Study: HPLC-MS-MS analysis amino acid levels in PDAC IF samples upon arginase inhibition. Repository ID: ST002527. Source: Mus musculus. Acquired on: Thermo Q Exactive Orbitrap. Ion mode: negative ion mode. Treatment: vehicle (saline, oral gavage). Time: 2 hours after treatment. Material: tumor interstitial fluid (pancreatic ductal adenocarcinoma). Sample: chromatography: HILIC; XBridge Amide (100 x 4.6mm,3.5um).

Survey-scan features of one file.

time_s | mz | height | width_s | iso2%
518 | 131.046 | 1.4e5 | 10 | -
518 | 122.064 | 1.3e5 | 10 | -
518 | 216.028 | 1.3e5 | 12 | -
518 | 256.086 | 1.3e5 | 10 | -
518 | 88.635 | 9.3e4 | 13 | -
518 | 89.417 | 9.1e4 | 8 | -
518 | 117.455 | 8.3e4 | 6 | -
518 | 119.048 | 7.7e4 | 14 | -
518 | 118.651 | 7.6e4 | 6 | -
518 | 261.096 | 7.2e4 | 10 | -
518 | 123.700 | 6.3e4 | 7 | -
518 | 113.055 | 5.9e4 | 13 | -
518 | 219.050 | 5.8e4 | 12 | -
518 | 138.971 | 5.6e4 | 14 | -
518 | 178.072 | 5.3e4 | 14 | -
518 | 192.104 | 4.7e4 | 20 | -
518 | 119.947 | 4.3e4 | 21 | -
518 | 227.005 | 4.0e4 | 26 | -
518 | 157.006 | 3.7e4 | 39 | -
518 | 442.157 | 3.7e4 | 14 | -
518 | 152.002 | 3.6e4 | 11 | -
518 | 100.040 | 2.9e4 | 36 | -
518 | 328.059 | 2.8e4 | 10 | -
518 | 241.030 | 2.7e4 | 13 | -
520 | 170.053 | 6.4e5 | 8 | -
520 | 164.039 | 2.9e5 | 10 | -
520 | 195.061 | 8.4e4 | 16 | -
520 | 189.088 | 8.3e4 | 8 | -
520 | 125.900 | 8.0e4 | 14 | -
520 | 215.056 | 4.8e4 | 7 | -
520 | 309.087 | 3.4e4 | 10 | -
520 | 175.025 | 2.7e4 | 19 | -
521 | 302.101 | 5.5e5 | 11 | -
521 | 116.047 | 3.4e5 | 11 | -
521 | 133.007 | 2.9e5 | 10 | -
521 | 414.094 | 2.3e5 | 10 | -
521 | 398.120 | 2.1e5 | 11 | -
521 | 146.037 | 1.9e5 | 14 | -
521 | 160.025 | 1.6e5 | 8 | -
521 | 177.041 | 1.6e5 | 21 | -
521 | 346.127 | 1.3e5 | 8 | -
521 | 229.083 | 4.9e4 | 19 | -
521 | 166.015 | 4.6e4 | 13 | -
521 | 136.040 | 3.7e4 | 12 | -
521 | 344.033 | 3.1e4 | 13 | -
521 | 269.248 | 2.4e4 | 13 | -
522 | 311.093 | 1.3e5 | 17 | -
522 | 299.102 | 9.9e4 | 8 | -
522 | 167.878 | 6.3e4 | 45 | -
522 | 135.895 | 6.0e4 | 10 | -
522 | 373.150 | 5.2e4 | 6 | -
522 | 227.202 | 4.5e4 | 81 | -
522 | 241.085 | 4.0e4 | 30 | -
522 | 79.031 | 3.7e4 | 8 | -
522 | 130.999 | 3.7e4 | 7 | -
522 | 152.996 | 3.5e4 | 7 | -
522 | 241.218 | 3.0e4 | 17 | -
524 | 324.094 | 7.4e5 | 11 | -
524 | 133.008 | 6.0e5 | 14 | -
524 | 134.895 | 4.5e5 | 17 | -
524 | 331.128 | 2.3e5 | 8 | -
524 | 156.028 | 1.5e5 | 13 | -
524 | 128.030 | 1.0e5 | 10 | -
524 | 425.131 | 8.4e4 | 7 | -
524 | 267.072 | 5.5e4 | 13 | -
524 | 121.082 | 4.7e4 | 19 | -
524 | 185.082 | 4.4e4 | 19 | -
524 | 75.022 | 3.4e4 | 16 | -
524 | 452.154 | 3.1e4 | 7 | -
525 | 133.021 | 2.9e5 | 17 | -
525 | 146.054 | 2.5e5 | 13 | -
525 | 146.059 | 1.1e5 | 7 | -
525 | 441.106 | 7.9e4 | 10 | -
525 | 60.020 | 5.2e4 | 17 | -
525 | 197.093 | 3.0e4 | 39 | -
527 | 133.019 | 6.4e5 | 16 | -
527 | 147.043 | 3.8e5 | 11 | -
527 | 168.028 | 3.2e5 | 14 | -
527 | 228.049 | 3.1e5 | 13 | -
527 | 402.165 | 3.1e5 | 9 | -
527 | 133.057 | 2.5e5 | 14 | -
527 | 133.731 | 1.6e5 | 11 | -
527 | 146.870 | 1.4e5 | 10 | -
527 | 145.229 | 1.4e5 | 11 | -
527 | 409.163 | 1.4e5 | 10 | -
527 | 145.055 | 1.3e5 | 9 | -
527 | 146.413 | 8.8e4 | 4 | -
527 | 163.025 | 8.1e4 | 24 | -
527 | 321.095 | 6.8e4 | 7 | -
527 | 337.059 | 5.5e4 | 7 | -
527 | 114.998 | 3.9e4 | 13 | -
527 | 127.364 | 3.8e4 | 13 | -
527 | 417.026 | 3.4e4 | 36 | -
527 | 186.114 | 2.9e4 | 13 | -
528 | 315.081 | 3.8e5 | 9 | -
528 | 151.056 | 3.4e5 | 11 | -
528 | 133.055 | 3.2e5 | 12 | -
528 | 132.971 | 2.3e5 | 7 | -
528 | 89.028 | 2.1e5 | 20 | -
528 | 256.236 | 1.6e5 | 128 | -
528 | 132.302 | 1.6e5 | 16 | -
528 | 145.227 | 1.6e5 | 9 | -
528 | 146.872 | 1.5e5 | 10 | -
528 | 133.032 | 1.4e5 | 10 | -
528 | 107.066 | 1.4e5 | 10 | -
528 | 145.679 | 1.3e5 | 14 | -
528 | 293.099 | 1.3e5 | 10 | -
528 | 275.021 | 9.3e4 | 10 | -
528 | 204.005 | 8.4e4 | 11 | -
528 | 219.978 | 7.8e4 | 14 | -
528 | 165.075 | 4.3e4 | 9 | -
528 | 165.056 | 2.7e4 | 13 | -
530 | 193.035 | 5.9e5 | 12 | -
530 | 331.055 | 4.5e5 | 10 | -
530 | 146.094 | 2.7e5 | 10 | -
530 | 133.733 | 1.6e5 | 14 | -
530 | 146.055 | 1.4e5 | 9 | -
530 | 82.030 | 1.1e5 | 29 | -
530 | 353.037 | 1.0e5 | 9 | -
530 | 146.415 | 9.8e4 | 9 | -
530 | 92.026 | 8.3e4 | 7 | -
530 | 266.005 | 6.7e4 | 16 | -
530 | 244.014 | 6.2e4 | 13 | -
530 | 74.042 | 5.2e4 | 13 | -
530 | 145.878 | 4.7e4 | 12 | -
530 | 144.252 | 4.7e4 | 10 | -
530 | 145.923 | 3.8e4 | 9 | -
530 | 74.008 | 3.3e4 | 10 | -
531 | 109.041 | 5.0e5 | 13 | -
531 | 236.988 | 2.5e5 | 12 | -
531 | 146.058 | 2.2e5 | 13 | -
531 | 330.071 | 2.2e5 | 10 | -
531 | 184.002 | 2.1e5 | 16 | -
531 | 132.305 | 1.5e5 | 6 | -
531 | 314.097 | 1.4e5 | 10 | -
531 | 146.231 | 1.3e5 | 9 | -
531 | 146.025 | 9.2e4 | 6 | -
531 | 369.011 | 7.6e4 | 9 | -
531 | 471.152 | 6.9e4 | 7 | -
531 | 308.992 | 6.6e4 | 6 | -
531 | 235.992 | 6.2e4 | 10 | -
531 | 337.069 | 6.2e4 | 10 | -
531 | 94.030 | 5.4e4 | 39 | -
531 | 97.041 | 4.5e4 | 25 | -
531 | 129.032 | 3.0e4 | 13 | -
532 | 133.010 | 7.4e5 | 9 | -
532 | 72.993 | 3.0e5 | 17 | -
532 | 133.175 | 2.6e5 | 6 | -
532 | 132.853 | 2.5e5 | 6 | -
532 | 244.023 | 2.0e5 | 17 | -
532 | 136.892 | 1.7e5 | 16 | -
532 | 133.026 | 1.6e5 | 9 | -
532 | 399.058 | 1.3e5 | 7 | -
532 | 361.102 | 1.2e5 | 7 | -
532 | 133.336 | 1.1e5 | 13 | -
532 | 145.860 | 1.1e5 | 6 | -
532 | 181.039 | 7.9e4 | 12 | -
532 | 301.065 | 7.2e4 | 7 | -
532 | 84.046 | 4.5e4 | 12 | -
532 | 119.073 | 4.4e4 | 65 | -
532 | 100.040 | 3.0e4 | 7 | -
534 | 125.036 | 3.2e5 | 19 | -
534 | 132.973 | 3.1e5 | 17 | -
534 | 227.065 | 2.7e5 | 12 | -
534 | 132.695 | 1.8e5 | 7 | -
534 | 317.040 | 1.7e5 | 7 | -
534 | 132.999 | 1.3e5 | 10 | -
534 | 291.131 | 8.6e4 | 9 | -
534 | 296.052 | 8.5e4 | 10 | -
534 | 279.035 | 7.2e4 | 13 | -
534 | 187.025 | 6.7e4 | 9 | -
534 | 429.105 | 6.3e4 | 7 | -
534 | 132.023 | 5.5e4 | 6 | -
534 | 144.699 | 5.0e4 | 9 | -
534 | 137.028 | 4.9e4 | 29 | -
534 | 222.111 | 4.3e4 | 7 | -
534 | 78.959 | 4.0e4 | 9 | -
534 | 194.039 | 3.5e4 | 9 | -
534 | 325.042 | 3.2e4 | 12 | -
535 | 416.023 | 2.7e5 | 82 | -
535 | 136.037 | 1.8e5 | 10 | -
535 | 120.038 | 1.7e5 | 40 | -
535 | 175.036 | 1.1e5 | 9 | -
535 | 329.087 | 9.1e4 | 7 | -
535 | 218.994 | 8.9e4 | 7 | -
535 | 110.985 | 7.6e4 | 10 | -
535 | 398.074 | 4.8e4 | 6 | -
535 | 125.900 | 4.3e4 | 7 | -
535 | 121.082 | 4.2e4 | 9 | -
535 | 222.098 | 4.0e4 | 22 | -
535 | 87.045 | 2.5e4 | 14 | -
535 | 99.045 | 2.2e4 | 7 | -
537 | 243.039 | 5.5e5 | 14 | 9
537 | 115.040 | 1.8e5 | 35 | -
537 | 158.912 | 1.6e5 | 13 | -
537 | 198.017 | 1.3e5 | 12 | -
537 | 316.056 | 1.3e5 | 7 | -
537 | 99.009 | 1.1e5 | 13 | -
537 | 258.038 | 9.4e4 | 10 | -
537 | 303.024 | 7.5e4 | 7 | -
